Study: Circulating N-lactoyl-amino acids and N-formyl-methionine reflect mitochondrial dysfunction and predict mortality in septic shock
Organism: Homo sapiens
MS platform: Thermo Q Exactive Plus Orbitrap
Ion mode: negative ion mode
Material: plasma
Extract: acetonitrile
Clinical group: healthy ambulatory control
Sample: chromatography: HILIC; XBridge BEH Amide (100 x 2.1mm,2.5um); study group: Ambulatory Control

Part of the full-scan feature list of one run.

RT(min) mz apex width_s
5.81 223.020 1.6e8 33
5.81 124.002 2.8e7 34
5.81 143.021 8.2e6 16
5.81 307.027 4.0e6 32
5.81 716.042 1.9e6 20
5.81 373.010 1.2e6 32
5.81 82.003 1.0e6 8
5.83 99.007 1.1e7 6
5.83 389.031 3.6e6 32
5.83 288.008 2.3e6 33
5.83 206.005 1.9e6 33
5.83 370.011 1.6e6 32
5.83 305.009 1.1e6 30
5.83 387.000 9.2e5 32
5.83 780.000 8.7e5 8
5.87 141.036 1.4e6 18
5.87 140.998 1.2e6 13
5.87 127.051 1.1e6 6
5.87 140.993 9.4e5 29
5.89 227.065 3.5e7 6
5.89 309.068 1.1e7 6
5.89 473.074 5.3e6 6
5.89 555.077 3.9e6 6
5.89 167.044 2.3e6 6
5.89 637.080 2.2e6 6
5.89 249.047 2.0e6 6
5.89 331.050 1.4e6 5
5.89 413.053 1.3e6 6
5.89 719.084 1.2e6 6
5.89 495.056 9.8e5 5
5.89 313.113 9.5e5 3
5.89 961.047 8.7e5 18
5.91 145.062 3.6e7 6
5.91 391.071 8.4e6 6
5.91 141.073 2.6e6 15
5.91 141.008 1.5e6 18
5.91 209.004 8.7e5 33
5.93 141.034 1.3e6 8
5.95 154.062 3.8e6 10
5.95 236.065 2.5e6 11
5.95 141.000 8.8e5 10
5.97 271.052 1.8e6 7
5.99 189.048 8.1e6 7
5.99 186.038 6.9e6 7
5.99 107.045 4.6e6 7
5.99 104.036 3.3e6 7
5.99 435.057 1.8e6 6
5.99 353.055 1.8e6 7
5.99 879.045 1.5e6 20
5.99 268.042 1.4e6 7
5.99 350.045 1.4e6 7
5.99 432.047 1.0e6 7
6.01 99.007 1.4e7 7
6.01 141.074 2.5e6 5
6.01 213.049 2.4e6 6
6.01 131.046 2.0e6 5
6.01 82.003 1.1e6 25
6.03 140.960 2.2e6 11
6.04 215.067 3.0e6 6
6.04 237.049 2.0e6 5
6.10 146.046 3.5e6 5
6.10 250.081 3.3e6 5
6.10 168.078 2.9e6 6
6.10 256.091 2.4e6 5
6.10 174.088 2.3e6 6
6.10 250.031 1.9e6 5
6.10 131.083 1.3e6 5
6.10 168.028 1.3e6 5
6.10 119.017 1.2e6 9
6.10 332.034 9.7e5 5
6.10 228.049 9.7e5 5
6.10 450.980 9.6e5 16
6.10 338.095 9.4e5 5
6.12 328.984 2.2e6 25
6.12 141.028 1.1e6 26
6.14 99.007 1.5e7 6
6.14 140.960 2.4e6 7
6.14 122.022 2.1e6 36
6.14 141.041 9.0e5 16
6.18 141.012 6.2e6 29
6.18 141.026 1.6e6 21
6.18 305.005 1.5e6 32
6.18 141.005 1.4e6 5
6.18 762.961 1.0e6 11
6.18 142.996 9.9e5 42
6.20 715.038 1.0e7 9
6.20 574.993 7.3e6 31
6.20 492.990 5.7e6 31
6.20 509.021 5.3e6 32
6.20 797.041 3.4e6 9
6.20 879.044 2.1e6 8
6.20 591.025 1.7e6 10
6.20 668.977 1.2e6 9
6.20 627.976 1.2e6 16
6.20 926.966 1.2e6 9
6.20 750.980 1.0e6 10
6.20 961.047 9.3e5 8
6.20 696.989 8.5e5 20
6.20 791.982 8.4e5 7
6.22 305.023 2.1e8 33
6.22 387.027 1.4e8 32
6.22 469.029 7.8e7 32
6.22 551.032 4.0e7 10
6.22 633.035 2.0e7 10
6.22 263.012 1.5e7 33
6.22 656.997 6.6e6 10
6.22 410.987 5.4e6 32
6.22 739.000 4.5e6 10
6.22 821.003 2.8e6 9
6.22 141.024 2.5e6 33
6.22 903.006 1.9e6 9
6.22 697.998 1.7e6 8
6.22 615.995 1.5e6 10
6.22 140.999 1.4e6 7
6.22 709.979 1.2e6 10
6.22 985.009 1.2e6 7
6.22 844.964 1.0e6 11
6.22 125.005 1.0e6 34
6.22 614.986 1.0e6 21
6.22 780.000 9.0e5 7
6.24 142.020 4.3e7 34
6.24 181.009 2.3e7 34
6.24 345.016 1.5e7 33
6.24 427.018 9.4e6 32
6.24 141.012 5.7e6 9
6.24 141.035 1.2e6 3
6.24 223.031 1.2e6 33
6.24 141.029 8.4e5 11
6.25 99.007 1.6e7 13
6.25 141.012 6.3e6 5
6.27 246.981 3.2e6 22
6.29 179.056 1.7e7 5
6.29 154.062 1.5e7 9
6.29 239.077 9.4e6 5
6.29 168.078 6.0e6 3
6.29 145.062 3.7e6 8
6.29 94.981 3.1e6 3
6.29 155.002 1.7e6 26
6.29 83.025 1.7e6 24
6.29 119.017 1.7e6 5
6.29 104.036 1.3e6 5
6.29 131.046 1.0e6 6
6.31 499.041 2.1e6 6
6.33 313.053 8.5e7 5
6.33 335.035 2.7e7 5
6.33 156.023 2.3e7 5
6.33 417.038 5.3e6 6
6.33 343.995 4.6e6 5
6.33 136.033 4.6e6 6
6.33 291.083 4.2e6 5
6.33 315.042 3.8e6 5
6.33 157.021 3.1e6 5
6.33 375.027 2.4e6 5
6.33 133.014 2.0e6 6
6.33 146.046 1.4e6 6
6.33 627.112 1.4e6 5
6.33 649.095 1.4e6 5
6.39 100.986 9.4e5 17
6.39 204.971 8.5e5 16
6.43 233.078 9.5e5 6
6.49 172.958 9.3e5 10
6.49 96.960 8.5e5 5
6.53 296.038 1.9e6 9
6.55 96.960 5.3e7 5
6.55 291.084 5.5e6 5
6.55 315.042 4.6e6 7
6.55 194.927 4.2e6 5
6.55 118.942 2.7e6 5
6.55 133.014 2.4e6 10
6.55 112.937 2.1e6 5
6.55 216.909 1.9e6 5
6.55 200.945 1.3e6 7
6.60 154.062 2.8e6 5
6.60 172.958 1.2e6 4
6.60 116.929 8.6e5 21
6.66 389.051 1.2e7 3
6.66 313.065 9.5e6 7
6.66 605.157 2.8e6 3
6.68 583.174 5.4e6 6
6.69 291.084 1.5e9 6
6.69 621.121 1.5e7 6
6.69 145.038 1.1e7 6
6.69 72.772 4.2e6 6
6.69 247.094 3.2e6 6
6.69 123.043 2.2e6 7
6.69 913.212 1.8e6 5
6.69 187.072 1.6e6 6
6.69 145.540 1.4e6 5
6.69 88.040 1.4e6 7
6.69 143.082 1.0e6 6
6.71 329.031 2.5e8 5
6.71 164.012 1.9e8 5
6.71 659.068 8.0e6 5
6.71 329.532 8.0e6 5
6.71 494.049 5.1e6 5
6.71 333.023 4.4e6 6
6.71 166.008 4.2e6 5
6.71 351.012 3.1e6 7
6.71 273.073 2.4e6 6
6.71 951.159 1.8e6 5
6.71 164.510 1.6e6 5
6.71 165.009 1.3e6 5
6.71 721.068 1.2e6 5
6.71 159.114 1.2e6 6
6.71 340.022 1.0e6 3
6.73 290.917 1.9e6 7
6.79 101.061 1.0e6 75
6.81 141.017 9.7e6 8
6.89 155.002 1.1e6 5
6.93 192.023 1.7e6 24
6.93 133.014 9.0e5 11
6.97 111.009 1.4e6 24
7.01 191.020 2.4e7 24
7.01 136.033 1.9e6 56
7.13 343.995 1.5e7 27
7.13 342.000 1.0e6 27
7.19 315.042 4.6e6 27
7.19 239.017 2.6e6 24
7.40 172.958 2.2e6 12
7.69 172.958 2.7e6 20
7.93 172.958 3.0e6 12
8.07 173.104 8.6e6 15
8.07 255.108 1.1e6 16
8.09 131.083 3.6e6 18
8.17 145.098 1.8e7 13
8.21 319.063 1.0e6 17
8.36 172.958 3.2e6 21
8.42 172.958 3.3e6 8
8.57 172.958 3.5e6 25
8.57 155.002 1.4e6 104
8.59 89.025 1.2e6 128
8.72 155.002 1.4e6 11
8.99 191.020 1.2e7 88
9.05 343.995 2.2e7 55
9.05 172.958 2.2e6 11
9.05 342.000 1.4e6 55
9.07 155.002 1.4e6 5
9.16 141.017 2.4e6 16
9.31 172.958 2.5e6 13
9.41 89.025 1.3e6 68
9.43 172.958 3.0e6 9
9.60 141.017 2.6e6 28
9.62 116.929 9.7e5 31
9.78 172.958 3.7e6 19
10.06 172.958 4.2e6 40
10.16 89.025 1.2e6 31
10.51 172.958 4.0e6 5
10.58 141.017 2.8e6 144
10.71 89.025 1.2e6 9
11.14 116.929 1.4e6 85
11.14 89.025 1.2e6 18
11.19 172.958 4.4e6 10
11.36 96.970 1.4e6 366
11.38 172.958 4.5e6 43
11.41 89.025 1.3e6 22
11.71 89.025 1.3e6 13
11.80 116.929 1.4e6 48
12.02 172.958 4.2e6 16
12.04 89.025 1.4e6 24
12.06 116.929 1.3e6 10
12.39 172.958 4.2e6 14
12.39 116.929 1.4e6 42
12.45 89.025 1.3e6 8
12.65 172.958 4.4e6 22
12.89 89.025 1.3e6 66
12.91 172.958 4.7e6 8
13.02 172.958 4.8e6 9
13.07 141.017 2.1e6 41
13.07 116.929 1.3e6 12
13.42 172.958 5.3e6 21
13.42 116.929 1.3e6 21
13.55 172.958 5.7e6 8
13.72 89.025 1.3e6 17
13.90 172.958 6.4e6 22
13.92 141.017 1.8e6 20
14.25 255.233 1.4e6 5
14.27 283.264 1.2e6 6
14.33 166.984 1.2e6 91
14.40 116.929 1.8e6 29
14.40 232.979 1.1e6 152
14.40 173.958 8.8e5 97
14.42 141.017 2.4e6 68
14.49 232.925 1.1e6 133
14.53 173.958 9.5e5 44
14.55 94.981 1.7e6 19
14.68 94.981 2.2e6 8
14.77 94.981 2.3e6 5
14.77 315.042 1.1e6 47
14.79 196.994 1.3e6 65
14.81 172.958 8.9e6 73
14.81 154.948 1.2e6 103
15.13 94.981 3.3e6 23
15.16 83.025 8.5e5 69
15.22 94.981 3.5e6 9
15.33 119.017 1.6e6 51
15.46 94.981 3.3e6 5
